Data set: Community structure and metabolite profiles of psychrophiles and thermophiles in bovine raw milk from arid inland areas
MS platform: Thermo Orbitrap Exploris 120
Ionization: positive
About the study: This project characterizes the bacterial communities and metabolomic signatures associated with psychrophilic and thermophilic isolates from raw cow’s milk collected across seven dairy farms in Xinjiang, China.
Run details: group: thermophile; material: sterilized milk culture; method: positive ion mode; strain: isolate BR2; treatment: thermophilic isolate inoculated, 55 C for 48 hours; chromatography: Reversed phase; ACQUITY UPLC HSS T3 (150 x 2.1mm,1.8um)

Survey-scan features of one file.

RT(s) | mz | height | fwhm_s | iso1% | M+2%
10 | 119.5282 | 2.2e5 | 15 | - | -
10 | 280.8931 | 1.3e5 | 17 | - | -
10 | 116.9722 | 1.2e5 | 18 | - | -
10 | 256.9168 | 7.7e4 | 3 | - | -
11 | 112.5202 | 2.4e5 | 8 | - | -
11 | 101.0121 | 2.0e5 | 15 | - | -
11 | 308.8883 | 1.5e5 | 22 | - | -
11 | 283.3712 | 9.2e4 | 9 | - | -
11 | 217.0038 | 9.1e4 | 23 | - | -
11 | 140.9918 | 5.2e4 | 9 | - | -
11 | 304.8928 | 3.7e5 | 33 | - | -
11 | 125.9645 | 1.8e5 | 7 | - | -
11 | 255.3763 | 1.3e5 | 12 | - | -
11 | 131.5338 | 1.1e5 | 3 | - | -
11 | 174.9574 | 6.9e4 | 14 | - | -
11 | 100.9570 | 5.0e4 | 6 | - | -
11 | 270.8873 | 9.5e4 | 24 | - | -
11 | 258.4053 | 5.7e4 | 2 | - | -
12 | 118.9601 | 4.8e4 | 15 | - | -
12 | 133.9750 | 2.2e5 | 22 | - | -
12 | 259.4026 | 1.3e5 | 8 | - | -
12 | 177.9724 | 5.3e4 | 3 | - | -
12 | 295.9196 | 5.3e4 | 13 | - | -
12 | 270.9105 | 5.2e4 | 13 | - | -
12 | 124.9647 | 5.0e4 | 12 | - | -
12 | 158.9499 | 4.6e4 | 1 | - | -
12 | 149.9564 | 4.6e5 | 22 | - | -
12 | 306.8929 | 3.9e5 | 21 | - | -
12 | 217.9991 | 2.8e5 | 21 | - | -
12 | 227.9835 | 1.8e5 | 25 | - | -
12 | 194.9830 | 1.0e5 | 25 | - | -
12 | 158.9533 | 1.0e5 | 7 | - | -
12 | 142.9669 | 9.7e4 | 29 | - | -
12 | 512.8237 | 7.3e4 | 23 | - | -
12 | 170.4698 | 6.9e4 | 9 | - | -
12 | 273.8940 | 1.0e5 | 18 | - | -
12 | 104.1072 | 5.7e4 | 7 | - | -
13 | 102.5088 | 1.5e5 | 21 | - | -
13 | 169.9982 | 1.4e5 | 28 | - | -
13 | 321.8954 | 8.8e4 | 13 | - | -
13 | 189.0088 | 5.3e4 | 22 | - | -
13 | 169.9778 | 3.5e5 | 27 | - | -
13 | 172.9971 | 9.1e4 | 11 | - | -
13 | 149.9776 | 6.0e4 | 7 | - | -
13 | 245.8806 | 4.9e4 | 12 | - | -
14 | 112.9764 | 1.1e5 | 11 | - | -
14 | 150.4575 | 4.8e4 | 11 | - | -
14 | 236.9394 | 1.6e5 | 30 | - | -
14 | 301.8893 | 1.2e5 | 23 | - | -
14 | 246.3709 | 5.8e4 | 4 | - | -
14 | 260.8867 | 5.4e4 | 9 | - | -
14 | 284.9117 | 3.5e5 | 19 | - | -
14 | 266.8842 | 1.8e5 | 7 | - | -
14 | 146.9618 | 1.7e5 | 26 | - | -
14 | 243.8847 | 1.3e5 | 16 | - | -
14 | 291.3790 | 6.6e4 | 7 | - | -
14 | 112.9562 | 4.7e4 | 18 | - | -
14 | 325.3484 | 4.7e4 | 8 | - | -
14 | 265.8870 | 6.7e4 | 6 | - | -
15 | 197.9930 | 1.1e5 | 23 | - | -
15 | 160.9602 | 5.6e4 | 23 | - | -
15 | 112.5201 | 1.7e5 | 4 | - | -
15 | 107.9507 | 8.3e4 | 12 | - | -
15 | 158.9729 | 7.4e4 | 19 | - | -
15 | 190.0041 | 1.9e5 | 23 | - | -
15 | 494.8130 | 9.8e4 | 24 | - | -
15 | 426.7995 | 4.9e4 | 29 | - | -
16 | 261.8955 | 1.7e5 | 22 | - | -
16 | 280.9162 | 1.0e5 | 23 | - | -
16 | 293.8560 | 6.5e4 | 24 | - | -
16 | 280.8686 | 5.3e4 | 17 | - | -
16 | 286.9071 | 1.3e5 | 17 | - | -
16 | 160.9660 | 1.3e5 | 29 | - | -
16 | 253.9084 | 1.1e5 | 17 | - | -
16 | 232.9808 | 5.1e4 | 16 | - | -
16 | 408.7888 | 5.0e4 | 26 | - | -
16 | 353.8341 | 6.9e4 | 18 | - | -
17 | 263.8910 | 7.2e4 | 17 | - | -
17 | 100.5124 | 5.6e4 | 4 | - | -
17 | 175.9771 | 5.5e4 | 19 | - | -
17 | 101.5090 | 4.4e5 | 9 | - | -
17 | 112.5201 | 1.5e5 | 2 | - | -
17 | 125.9644 | 1.1e5 | 4 | - | -
17 | 148.9588 | 7.2e4 | 17 | - | -
17 | 131.9701 | 5.7e4 | 22 | - | -
17 | 260.8955 | 7.8e4 | 19 | - | -
17 | 118.9676 | 4.9e4 | 15 | - | -
18 | 235.8712 | 5.2e4 | 15 | - | -
18 | 117.9349 | 2.5e5 | 30 | - | -
18 | 252.8869 | 4.7e4 | 11 | - | -
19 | 112.5202 | 1.3e5 | 4 | - | -
19 | 158.9494 | 4.7e4 | 5 | - | -
19 | 158.9708 | 1.1e5 | 28 | - | -
19 | 181.9515 | 8.3e4 | 18 | - | -
20 | 370.8362 | 1.3e5 | 18 | - | -
20 | 256.8924 | 9.0e4 | 23 | - | -
20 | 254.9162 | 6.9e4 | 21 | - | -
20 | 276.8975 | 5.0e5 | 33 | - | -
20 | 128.9714 | 1.8e5 | 30 | - | -
20 | 159.9653 | 4.5e5 | 30 | - | -
20 | 257.9002 | 7.3e4 | 13 | - | -
20 | 254.9500 | 7.2e4 | 28 | - | -
20 | 370.3562 | 4.9e4 | 18 | - | -
20 | 188.9610 | 4.7e4 | 26 | - | -
21 | 275.8897 | 4.2e5 | 26 | - | -
21 | 281.8765 | 7.2e4 | 14 | - | -
21 | 128.9511 | 4.9e5 | 16 | - | -
21 | 125.9645 | 1.1e5 | 7 | - | -
21 | 286.8825 | 1.0e5 | 26 | - | -
21 | 259.8875 | 8.5e4 | 22 | - | -
21 | 287.9080 | 5.4e4 | 5 | - | -
21 | 217.4257 | 4.6e4 | 18 | - | -
21 | 174.9771 | 2.0e5 | 26 | - | -
21 | 135.9457 | 1.7e5 | 29 | - | -
21 | 242.8846 | 9.7e4 | 28 | - | -
21 | 210.9334 | 4.6e4 | 27 | - | -
22 | 259.8952 | 5.1e5 | 30 | - | -
22 | 108.5177 | 1.0e5 | 1 | - | -
22 | 376.8234 | 6.3e4 | 4 | - | -
22 | 109.5156 | 6.2e4 | 5 | - | -
23 | 263.8661 | 5.2e4 | 26 | - | -
23 | 271.8740 | 4.9e4 | 14 | - | -
23 | 184.9615 | 2.8e5 | 31 | - | -
23 | 159.9622 | 2.5e5 | 30 | - | -
23 | 187.9607 | 1.6e5 | 29 | - | -
23 | 145.9300 | 9.3e4 | 30 | - | -
23 | 149.9809 | 4.9e4 | 22 | - | -
23 | 332.8871 | 4.8e4 | 8 | - | -
24 | 112.9765 | 1.3e5 | 13 | - | -
25 | 239.8896 | 8.5e4 | 24 | - | -
25 | 107.9507 | 8.2e4 | 10 | - | -
25 | 128.9511 | 4.3e5 | 14 | - | -
25 | 163.9408 | 2.4e5 | 30 | - | -
25 | 112.5201 | 8.8e4 | 2 | - | -
26 | 158.9700 | 1.2e5 | 21 | - | -
26 | 139.9827 | 3.5e5 | 26 | - | -
27 | 117.9599 | 3.7e5 | 9 | - | -
27 | 158.9534 | 9.9e4 | 7 | - | -
27 | 101.0121 | 1.2e5 | 4 | - | -
28 | 112.5201 | 8.0e4 | 3 | - | -
28 | 238.9284 | 6.1e4 | 30 | - | -
29 | 101.5090 | 2.7e5 | 11 | - | -
30 | 112.5201 | 6.4e4 | 8 | - | -
31 | 324.2180 | 5.3e4 | 14 | - | -
31 | 158.9535 | 8.3e4 | 5 | - | -
32 | 101.0119 | 1.0e5 | 4 | - | -
34 | 130.0083 | 1.9e5 | 19 | - | -
36 | 142.9593 | 5.8e4 | 7 | - | -
36 | 178.1232 | 6.5e4 | 26 | - | -
36 | 111.9687 | 2.2e5 | 7 | - | -
36 | 131.9688 | 4.7e4 | 4 | - | -
37 | 127.0393 | 1.9e5 | 27 | - | -
37 | 101.0120 | 7.3e4 | 2 | - | -
37 | 181.9966 | 5.7e4 | 2 | - | -
37 | 126.9723 | 3.5e5 | 4 | - | -
37 | 125.9646 | 8.6e4 | 3 | - | -
37 | 226.9551 | 6.9e4 | 2 | - | -
38 | 170.4885 | 1.1e5 | 3 | - | -
38 | 240.9527 | 5.2e4 | 2 | - | -
38 | 250.9613 | 4.0e5 | 2 | - | -
38 | 227.9452 | 3.2e5 | 2 | 25 | -
38 | 392.8164 | 1.4e5 | 1 | - | -
38 | 154.4862 | 1.4e5 | 1 | - | -
38 | 226.9121 | 8.8e4 | 1 | - | -
38 | 249.9265 | 2.2e5 | 1 | - | -
38 | 251.9617 | 1.2e5 | 1 | - | -
38 | 251.9304 | 9.4e4 | 1 | - | -
39 | 147.0311 | 1.8e5 | 3 | - | -
39 | 119.0143 | 1.6e5 | 3 | - | -
39 | 333.8795 | 1.5e5 | 3 | - | -
39 | 431.8471 | 1.4e5 | 1 | - | -
39 | 347.8187 | 1.2e5 | 1 | - | -
39 | 276.9487 | 3.0e5 | 2 | - | -
39 | 572.8405 | 3.0e5 | 1 | - | -
39 | 116.9623 | 2.9e5 | 4 | - | -
39 | 136.5093 | 2.4e5 | 3 | - | -
39 | 275.9128 | 2.1e5 | 5 | - | -
39 | 302.9370 | 2.1e5 | 3 | - | -
39 | 401.8542 | 2.0e5 | 2 | - | -
39 | 331.8463 | 1.6e5 | 5 | - | -
39 | 284.9260 | 1.2e5 | 2 | - | -
39 | 162.9680 | 4.2e5 | 3 | - | -
39 | 225.9874 | 3.7e5 | 3 | - | -
39 | 431.8867 | 3.5e5 | 3 | - | -
39 | 429.8494 | 3.3e5 | 3 | - | -
39 | 127.5036 | 3.3e5 | 3 | - | -
39 | 349.4121 | 3.3e5 | 2 | - | -
39 | 330.9317 | 3.1e5 | 3 | - | -
39 | 378.9312 | 3.0e5 | 2 | - | -
39 | 261.9710 | 3.0e5 | 3 | - | -
39 | 218.9844 | 3.0e5 | 3 | - | -
39 | 298.0095 | 2.9e5 | 3 | - | -
39 | 415.3912 | 2.7e5 | 2 | - | -
39 | 423.8540 | 2.5e5 | 3 | - | -
39 | 279.8984 | 2.4e5 | 1 | - | -
39 | 258.9387 | 2.4e5 | 1 | - | -
39 | 299.9647 | 2.4e5 | 3 | - | -
39 | 499.8841 | 2.4e5 | 3 | - | -
39 | 406.4022 | 2.3e5 | 1 | - | -
39 | 404.8749 | 2.3e5 | 3 | - | -
39 | 315.9424 | 2.3e5 | 3 | - | -
39 | 432.4025 | 2.1e5 | 2 | - | -
39 | 231.9718 | 2.0e5 | 5 | - | -
39 | 171.0440 | 1.8e5 | 3 | - | -
39 | 358.9191 | 1.7e5 | 2 | - | -
39 | 148.0278 | 1.7e5 | 4 | - | -
39 | 398.9069 | 1.4e5 | 1 | - | -
39 | 266.9122 | 1.3e5 | 2 | - | -
39 | 186.9234 | 1.3e5 | 4 | - | -
40 | 588.8162 | 5.1e5 | 3 | 45 | -
40 | 367.4230 | 3.5e5 | 2 | - | -
40 | 471.3823 | 3.1e5 | 2 | - | -
40 | 137.0072 | 2.8e5 | 3 | - | -
40 | 173.9298 | 2.8e5 | 4 | - | -
40 | 434.9045 | 2.5e5 | 2 | - | -
40 | 291.9286 | 2.4e5 | 3 | - | -
40 | 489.3559 | 2.2e5 | 2 | - | -
40 | 451.8998 | 2.1e5 | 3 | - | -
40 | 371.9587 | 2.1e5 | 2 | - | -
40 | 144.9929 | 1.9e5 | 4 | - | -
40 | 348.9431 | 1.7e5 | 2 | - | -
40 | 272.9203 | 1.6e5 | 4 | - | -
40 | 375.9130 | 1.6e5 | 2 | - | -
40 | 163.0030 | 1.4e5 | 3 | - | -
40 | 465.3732 | 1.4e5 | 2 | - | -
40 | 157.9890 | 1.3e5 | 3 | - | -
40 | 415.4080 | 1.3e5 | 2 | - | -
40 | 139.5276 | 1.1e5 | 2 | - | -
40 | 393.8903 | 1.1e5 | 4 | - | -
40 | 403.9137 | 4.9e5 | 3 | - | -
40 | 450.8823 | 4.8e5 | 3 | - | -
40 | 155.5053 | 4.5e5 | 3 | - | -
40 | 496.3655 | 4.2e5 | 2 | 37 | -
40 | 374.8972 | 4.0e5 | 2 | 37 | -
40 | 104.0306 | 3.9e5 | 3 | - | -
40 | 224.9908 | 3.7e5 | 3 | - | -
40 | 476.8685 | 3.4e5 | 2 | - | -
40 | 353.9482 | 3.4e5 | 3 | - | -
40 | 387.9367 | 3.4e5 | 3 | - | -
40 | 272.9606 | 3.4e5 | 3 | - | -
40 | 560.3275 | 3.2e5 | 2 | - | -
40 | 478.8279 | 3.2e5 | 3 | - | -
40 | 277.9487 | 3.2e5 | 3 | - | -
40 | 471.8826 | 3.0e5 | 1 | 70 | -
40 | 583.5000 | 3.0e5 | 2 | - | -
40 | 140.9180 | 2.9e5 | 3 | - | -
40 | 168.0511 | 2.9e5 | 3 | - | -
40 | 128.9829 | 2.9e5 | 3 | - | -
40 | 124.5004 | 2.9e5 | 3 | - | -
40 | 111.5194 | 2.8e5 | 4 | - | -
40 | 348.8695 | 2.7e5 | 3 | - | -
40 | 432.3658 | 2.7e5 | 2 | - | -
40 | 251.8997 | 2.6e5 | 3 | - | -
40 | 233.8891 | 2.6e5 | 2 | - | -
40 | 418.8613 | 2.5e5 | 3 | - | -
40 | 254.9326 | 2.4e5 | 3 | - | -
40 | 401.8759 | 2.3e5 | 5 | - | -
40 | 292.4218 | 2.3e5 | 3 | - | -
40 | 270.9207 | 2.3e5 | 3 | - | -
40 | 596.8031 | 2.3e5 | 1 | - | -
40 | 544.3497 | 2.3e5 | 3 | 90 | -
40 | 120.9813 | 2.2e5 | 3 | - | -
40 | 507.8731 | 1.9e5 | 3 | - | -
40 | 483.8406 | 1.9e5 | 3 | - | -
40 | 102.5327 | 1.8e5 | 4 | - | -
40 | 410.8730 | 1.8e5 | 2 | - | -
40 | 439.8756 | 1.7e5 | 3 | - | -
40 | 163.9655 | 1.6e5 | 5 | - | -
40 | 322.9207 | 1.6e5 | 3 | - | -
40 | 126.4882 | 1.4e5 | 2 | - | -
40 | 414.3919 | 5.1e5 | 3 | - | -
40 | 495.3475 | 5.1e5 | 2 | - | -
40 | 440.3910 | 5.1e5 | 2 | - | -
40 | 316.9153 | 5.0e5 | 5 | - | -
40 | 114.4786 | 4.5e5 | 3 | - | -
40 | 515.8619 | 4.5e5 | 2 | - | -
40 | 461.8045 | 4.5e5 | 4 | - | -
40 | 132.4893 | 4.0e5 | 3 | - | -
40 | 366.8803 | 3.9e5 | 2 | - | -
40 | 604.7927 | 3.7e5 | 3 | - | -
40 | 358.4178 | 3.5e5 | 3 | - | -
40 | 133.9766 | 3.4e5 | 3 | - | -
40 | 389.8963 | 3.3e5 | 3 | - | -
40 | 114.4977 | 3.0e5 | 2 | - | -
40 | 417.8318 | 2.9e5 | 3 | - | -
40 | 427.8663 | 2.9e5 | 2 | - | -
40 | 488.3772 | 2.8e5 | 3 | - | -
40 | 132.9032 | 2.7e5 | 3 | - | -
40 | 386.4051 | 2.7e5 | 2 | - | -
40 | 349.8568 | 2.6e5 | 4 | - | -
40 | 484.8566 | 2.6e5 | 2 | - | -
40 | 263.9353 | 2.5e5 | 3 | - | -
40 | 490.8078 | 2.5e5 | 4 | - | -
40 | 367.3866 | 2.5e5 | 3 | - | -
40 | 168.0104 | 2.4e5 | 3 | - | -
40 | 378.8599 | 2.3e5 | 3 | - | -
40 | 430.8676 | 2.2e5 | 2 | - | -
40 | 414.8883 | 2.2e5 | 2 | - | -
40 | 409.8541 | 2.2e5 | 2 | - | -
40 | 419.8783 | 2.1e5 | 2 | - | -
40 | 372.8730 | 2.1e5 | 4 | - | -
40 | 136.9882 | 2.1e5 | 2 | - | -
40 | 256.9409 | 2.0e5 | 4 | - | -
40 | 313.9516 | 1.9e5 | 2 | - | -
40 | 313.9874 | 1.9e5 | 2 | - | -
40 | 140.9623 | 1.9e5 | 3 | - | -
40 | 170.9286 | 1.7e5 | 2 | - | -
40 | 523.8370 | 1.7e5 | 2 | - | -
40 | 200.0838 | 1.6e5 | 4 | - | -
40 | 433.8095 | 1.6e5 | 3 | - | -
40 | 139.5098 | 1.5e5 | 3 | - | -
40 | 488.8344 | 1.5e5 | 3 | - | -
40 | 258.9299 | 1.4e5 | 4 | - | -
40 | 312.9451 | 1.3e5 | 5 | - | -
40 | 122.5475 | 1.0e5 | 3 | - | -
40 | 111.0394 | 4.3e5 | 4 | - | -
40 | 135.4936 | 3.2e5 | 3 | - | -
40 | 448.3796 | 3.2e5 | 2 | - | -
40 | 196.9285 | 2.8e5 | 3 | - | -
40 | 304.8696 | 2.4e5 | 2 | - | -
40 | 441.3713 | 2.4e5 | 2 | - | -
40 | 306.8700 | 2.3e5 | 3 | - | -
40 | 617.3180 | 2.2e5 | 2 | - | -
40 | 105.4733 | 2.2e5 | 1 | - | -
40 | 432.8594 | 1.9e5 | 2 | - | -
40 | 294.9121 | 1.8e5 | 4 | - | -
40 | 130.5260 | 1.7e5 | 4 | - | -
40 | 111.5315 | 1.5e5 | 2 | - | -
40 | 286.9248 | 1.0e5 | 5 | - | -
41 | 329.8863 | 4.7e5 | 3 | - | -
41 | 327.8859 | 3.7e5 | 3 | - | -
41 | 366.9072 | 3.6e5 | 3 | - | -
41 | 302.9010 | 2.9e5 | 3 | - | -
41 | 269.9223 | 2.4e5 | 4 | - | -
41 | 326.8870 | 2.3e5 | 2 | - | -
41 | 365.8923 | 2.2e5 | 2 | - | -
41 | 322.9396 | 2.2e5 | 2 | - | -
41 | 496.8643 | 2.2e5 | 2 | 70 | -
41 | 106.4898 | 2.1e5 | 3 | - | -
41 | 285.9069 | 1.9e5 | 3 | - | -
41 | 341.4373 | 1.7e5 | 3 | - | -
41 | 327.8752 | 1.3e5 | 2 | - | -
41 | 219.8985 | 4.4e5 | 5 | - | -
41 | 199.9711 | 4.3e5 | 3 | - | -
41 | 288.9036 | 2.6e5 | 3 | - | -
41 | 328.8873 | 2.4e5 | 3 | - | -
41 | 325.8859 | 2.4e5 | 2 | - | -
41 | 118.9842 | 2.2e5 | 4 | - | -
41 | 330.4313 | 2.0e5 | 2 | - | -
41 | 171.9328 | 1.9e5 | 4 | - | -
41 | 182.9029 | 1.8e5 | 4 | - | -
41 | 302.8698 | 1.4e5 | 2 | - | -
41 | 201.9292 | 1.3e5 | 3 | - | -
41 | 159.9657 | 1.2e5 | 2 | - | -
41 | 142.9781 | 3.1e5 | 3 | - | -
41 | 195.9274 | 2.5e5 | 3 | - | -
41 | 101.5090 | 1.8e5 | 1 | - | -
41 | 117.4910 | 1.7e5 | 3 | - | -
41 | 274.9407 | 1.7e5 | 5 | - | -
41 | 266.9124 | 1.7e5 | 2 | - | -
41 | 331.8872 | 1.6e5 | 2 | - | -
41 | 220.9067 | 1.1e5 | 2 | - | -
41 | 240.9544 | 1.1e5 | 1 | - | -
41 | 144.9826 | 1.1e5 | 2 | - | -
41 | 156.9912 | 8.5e4 | 1 | - | -
42 | 197.9272 | 4.2e5 | 3 | - | -
42 | 199.9277 | 4.2e5 | 3 | - | -
42 | 293.8991 | 3.9e5 | 5 | - | -
42 | 198.9288 | 2.6e5 | 4 | - | -
42 | 118.4913 | 2.0e5 | 3 | - | -
42 | 279.9254 | 1.6e5 | 4 | - | -
42 | 128.9512 | 1.4e5 | 3 | - | -
42 | 263.9089 | 1.3e5 | 1 | - | -
42 | 266.9390 | 4.5e5 | 3 | - | -
42 | 126.9723 | 2.2e5 | 2 | - | -
42 | 195.9941 | 1.0e5 | 2 | - | -
42 | 130.0079 | 9.7e4 | 2 | - | -
42 | 143.0400 | 8.9e4 | 1 | - | -
42 | 146.9819 | 8.5e4 | 2 | - | -
42 | 163.9409 | 6.1e4 | 1 | - | -
42 | 139.9827 | 1.5e5 | 2 | - | -
42 | 111.5222 | 8.3e4 | 2 | - | -
42 | 111.9687 | 8.2e4 | 1 | - | -
42 | 154.4863 | 1.3e5 | 1 | - | -
43 | 300.9166 | 4.1e5 | 1 | - | -
43 | 266.9284 | 3.6e5 | 1 | - | -
43 | 396.8868 | 2.4e5 | 1 | - | -
43 | 542.8225 | 2.3e5 | 2 | - | -
43 | 126.0553 | 5.0e4 | 3 | - | -
43 | 548.8394 | 5.0e5 | 1 | - | -
43 | 170.9582 | 4.6e5 | 2 | - | -
43 | 616.8270 | 4.4e5 | 1 | - | -
43 | 470.8914 | 4.1e5 | 1 | - | -
43 | 538.8791 | 3.7e5 | 1 | - | -
43 | 298.8783 | 3.5e5 | 1 | - | -
43 | 752.8013 | 3.1e5 | 1 | - | -
43 | 606.8668 | 3.0e5 | 1 | - | -
43 | 684.8148 | 2.8e5 | 1 | - | -
43 | 315.8810 | 2.2e5 | 2 | - | -
43 | 284.9389 | 2.1e5 | 1 | - | -
